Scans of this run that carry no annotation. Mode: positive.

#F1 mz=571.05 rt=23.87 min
89.0572 28%
133.0839 55%
164.9211 22%
177.1089 18%
327.2031 22%
443.1743 21%
499.2441 53%
500.2546 18%
517.3500 62%
518.3467 22%
531.2585 19%
545.4038 100%
546.4075 29%
547.2281 27%
555.3033 32%
561.3868 61%
562.3918 19%

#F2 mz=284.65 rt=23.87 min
55.0515 12%
55.0535 15%
57.0684 32%
57.0705 19%
69.0683 18%
81.0670 15%
83.0841 17%
89.0572 100%
95.0828 12%
95.0855 12%
133.0838 26%
133.0870 26%
201.0441 26%
250.9653 14%
266.9987 17%
267.0056 14%
279.0904 23%
282.2819 13%

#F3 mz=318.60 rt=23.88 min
57.0695 8%
60.0796 5%
71.0836 5%
89.0572 11%
116.1077 4%
133.0838 8%
135.0424 24%
136.0459 6%
161.0945 33%
162.0992 6%
177.0546 4%
232.0716 8%
311.1655 17%
311.2992 4%
312.1642 4%
312.3279 100%
313.3335 19%
313.3683 9%

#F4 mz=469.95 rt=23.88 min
89.0585 39%
133.0822 68%
164.9192 23%
177.1125 20%
239.1477 23%
283.1765 99%
387.1160 29%
443.1769 50%
443.2006 34%
443.3365 21%
444.1764 16%
455.3105 42%
456.3175 17%
457.3496 100%
458.3559 28%
459.1888 18%

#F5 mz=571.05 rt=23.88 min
89.0585 25%
133.0854 42%
184.8895 15%
327.1978 22%
371.2268 15%
499.2343 44%
517.3561 76%
518.3528 21%
531.2678 16%
531.3907 16%
532.2454 14%
545.4067 100%
546.4005 26%
555.3128 28%
561.3765 48%
562.3847 14%

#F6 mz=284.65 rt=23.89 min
57.0673 39%
67.0544 13%
69.0683 13%
69.0706 13%
81.0683 12%
83.0828 15%
89.0572 100%
95.0842 14%
133.0789 12%
133.0838 26%
133.0903 12%
201.0441 24%
201.0481 22%
250.9653 17%
250.9720 15%
266.9965 17%
279.0927 21%
282.2772 15%

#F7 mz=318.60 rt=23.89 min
57.0684 9%
60.0796 4%
71.0824 4%
89.0598 14%
95.0828 4%
109.0998 4%
133.0838 8%
135.0424 28%
161.0927 39%
161.1034 11%
162.0974 9%
232.0737 7%
311.1679 12%
311.2967 5%
312.3254 100%
313.3310 22%
313.3608 12%
314.3407 5%

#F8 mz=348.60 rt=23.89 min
95.0842 35%
109.0969 22%
164.9192 23%
192.0973 21%
192.1012 21%
203.0575 22%
210.1071 100%
326.9515 23%
326.9566 25%
326.9668 47%
326.9744 31%
327.0709 46%
327.0785 61%
327.0886 26%
327.9601 25%
327.9651 26%
328.0745 23%
338.3421 22%

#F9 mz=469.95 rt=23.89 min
133.0838 23%
164.9156 27%
283.1742 21%
387.1160 53%
388.1082 17%
435.2278 17%
443.1829 57%
443.3277 32%
444.1764 23%
455.3164 54%
456.3205 15%
457.2926 15%
457.3526 100%
458.3529 34%
459.1617 24%
459.1828 30%

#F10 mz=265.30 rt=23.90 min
55.0525 6%
57.0684 26%
69.0659 6%
69.0683 6%
71.0836 11%
81.0708 5%
88.0742 10%
95.0828 4%
102.0899 10%
102.0928 7%
116.1062 4%
158.1503 6%
158.1556 6%
256.2635 100%
256.2837 9%
257.2668 18%
257.2713 14%
257.2758 7%

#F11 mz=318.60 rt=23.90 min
57.0684 9%
60.0807 6%
72.0443 4%
89.0571 7%
133.0870 5%
135.0423 26%
161.0962 44%
162.0991 5%
177.0526 5%
232.0736 4%
311.1653 14%
311.2892 5%
312.1715 4%
312.3303 100%
312.3551 36%
313.3309 21%
313.3632 13%
314.3406 5%

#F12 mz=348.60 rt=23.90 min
57.0694 36%
89.0571 31%
133.0837 23%
164.9155 25%
164.9209 26%
192.0953 25%
192.1011 30%
203.0515 29%
210.1131 100%
324.3270 24%
326.9641 47%
326.9692 44%
326.9717 44%
327.0732 44%
327.0783 71%
327.0885 28%
328.0794 28%
328.0870 26%

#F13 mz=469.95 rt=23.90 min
133.0821 19%
164.9173 22%
184.8875 18%
387.1131 40%
388.1163 21%
443.1768 67%
443.3304 25%
444.1821 24%
455.3162 51%
456.3143 22%
457.3164 25%
457.3494 100%
458.3587 28%
459.1856 27%

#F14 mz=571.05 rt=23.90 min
89.0558 42%
133.0837 52%
164.9173 35%
177.1087 39%
327.2002 52%
499.2373 62%
500.2415 28%
515.2697 38%
517.3495 100%
518.3494 46%
531.2514 38%
531.3873 36%
545.3999 99%
546.3937 34%
547.2275 31%
555.2960 51%
561.3795 70%
562.3845 27%

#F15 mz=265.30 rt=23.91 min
55.0535 4%
57.0684 22%
57.0737 5%
69.0694 6%
71.0836 10%
74.0576 5%
81.0670 4%
88.0729 10%
102.0885 9%
102.0928 3%
116.1031 3%
158.1521 8%
158.1556 4%
256.2635 100%
256.2882 4%
257.2645 14%
257.2690 11%
257.2735 6%

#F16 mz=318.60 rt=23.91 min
57.0673 8%
89.0571 12%
135.0440 26%
161.0926 38%
161.0962 40%
232.0715 7%
311.1579 9%
311.1678 13%
312.3278 100%
312.3476 40%
312.3551 40%
312.3625 23%
313.3234 18%
313.3284 27%
313.3532 11%
313.3582 9%
313.3632 14%
313.3682 12%

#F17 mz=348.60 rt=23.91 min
57.0662 17%
81.0670 19%
83.0840 16%
123.1156 16%
135.1157 16%
164.9209 17%
192.0953 17%
192.0992 17%
203.0515 19%
210.1050 65%
210.1111 100%
326.9565 30%
326.9615 32%
326.9717 37%
327.0732 45%
327.0809 48%
327.9650 28%
334.2359 17%

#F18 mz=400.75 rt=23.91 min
89.0558 32%
164.9137 47%
164.9209 44%
180.8950 27%
184.8875 43%
283.2662 100%
301.1392 45%
311.2941 86%
315.1201 49%
327.0783 84%
328.0717 26%
369.1280 36%
383.3274 28%
385.2923 26%
393.2885 26%
399.1818 32%

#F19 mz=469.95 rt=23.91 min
89.0584 35%
133.0821 18%
164.9173 25%
180.8913 19%
283.1764 18%
387.1131 55%
388.1136 17%
443.1826 78%
443.3364 28%
444.1762 26%
455.3102 39%
457.3584 100%
458.3497 39%
459.1796 33%

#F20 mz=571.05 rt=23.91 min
89.0584 31%
133.0853 52%
164.9209 25%
499.2435 60%
500.2383 32%
517.3495 100%
518.3494 39%
531.2352 29%
531.2579 32%
531.3905 21%
545.3933 78%
546.3970 23%
547.2275 23%
555.2960 45%
561.3762 47%
562.3911 28%

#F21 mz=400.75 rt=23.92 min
109.0999 39%
133.0822 32%
164.9193 52%
167.0988 30%
180.8914 34%
184.8877 43%
283.2641 100%
311.2920 93%
315.1204 72%
327.0812 72%
369.1257 53%
376.3130 38%
385.2927 36%
399.1710 40%

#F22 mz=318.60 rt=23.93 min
57.0674 11%
60.0786 6%
69.0672 5%
109.1013 5%
116.1078 7%
135.0425 29%
161.0946 49%
162.0975 7%
232.0739 6%
311.1656 17%
311.2920 7%
312.1694 7%
312.3058 6%
312.3281 100%
313.3287 25%
313.3660 12%
314.3384 5%
315.2326 4%

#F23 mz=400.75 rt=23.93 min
164.9157 61%
164.9211 56%
167.1024 38%
180.8914 39%
184.8858 46%
283.2570 90%
283.2641 100%
311.2944 91%
311.2994 57%
315.1104 43%
315.1204 69%
327.0761 61%
327.0837 55%
376.3158 49%
399.1682 56%
399.1738 47%
399.1794 49%
399.1879 37%

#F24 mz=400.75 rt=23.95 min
89.0585 38%
164.9193 54%
167.1024 27%
180.8952 28%
184.8876 44%
283.2640 100%
311.2943 68%
315.1129 54%
327.0786 90%
369.1310 41%
382.4404 29%
388.3877 31%
393.2972 27%
399.1737 32%
399.1878 30%

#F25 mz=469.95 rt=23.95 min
89.0572 24%
133.0838 30%
164.9193 11%
283.1743 22%
387.1161 28%
443.1801 41%
443.3338 17%
444.1795 13%
447.3509 11%
455.3106 29%
456.3177 12%
457.3138 10%
457.3468 100%
458.3531 35%
459.1830 13%

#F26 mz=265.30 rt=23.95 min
55.0536 4%
57.0674 20%
69.0683 4%
71.0848 7%
88.0716 9%
88.0743 12%
102.0872 6%
102.0900 7%
102.0929 8%
116.1078 4%
158.1539 5%
256.2637 100%
256.2862 4%
256.2907 4%
257.2557 5%
257.2625 14%
257.2692 16%
257.2782 4%

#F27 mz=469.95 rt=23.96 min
133.0822 13%
164.9193 16%
184.8876 8%
283.1766 8%
387.1106 23%
388.1194 9%
443.1830 36%
443.3338 12%
444.1825 13%
447.3449 8%
455.3136 34%
456.3087 9%
457.3468 100%
458.3501 30%
459.1769 18%

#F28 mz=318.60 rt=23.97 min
57.0674 9%
60.0797 5%
77.0372 4%
89.0585 6%
95.0842 4%
105.0300 4%
135.0441 25%
161.0946 47%
162.0975 6%
164.9175 4%
232.0781 5%
311.1656 13%
311.2944 6%
312.3281 100%
312.3554 38%
313.3263 17%
313.3611 11%
314.3384 4%

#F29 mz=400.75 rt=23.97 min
57.0684 36%
89.0572 38%
109.0999 38%
133.0855 31%
164.9193 51%
180.8971 35%
184.8858 31%
200.8592 31%
283.2523 28%
283.2594 87%
283.2665 100%
311.2870 54%
311.2969 85%
327.0711 66%
327.0812 81%
399.1739 41%
399.1823 44%
399.1907 28%

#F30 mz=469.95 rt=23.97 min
57.0695 11%
89.0585 21%
133.0839 25%
164.9175 12%
283.1649 13%
283.1767 14%
387.1135 33%
388.1168 11%
443.1743 43%
443.3280 11%
444.1826 12%
455.3108 32%
455.3257 20%
457.3499 100%
458.3562 24%
459.1861 13%

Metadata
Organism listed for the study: Water
Run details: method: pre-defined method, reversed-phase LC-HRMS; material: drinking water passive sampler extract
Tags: Network
MassIVE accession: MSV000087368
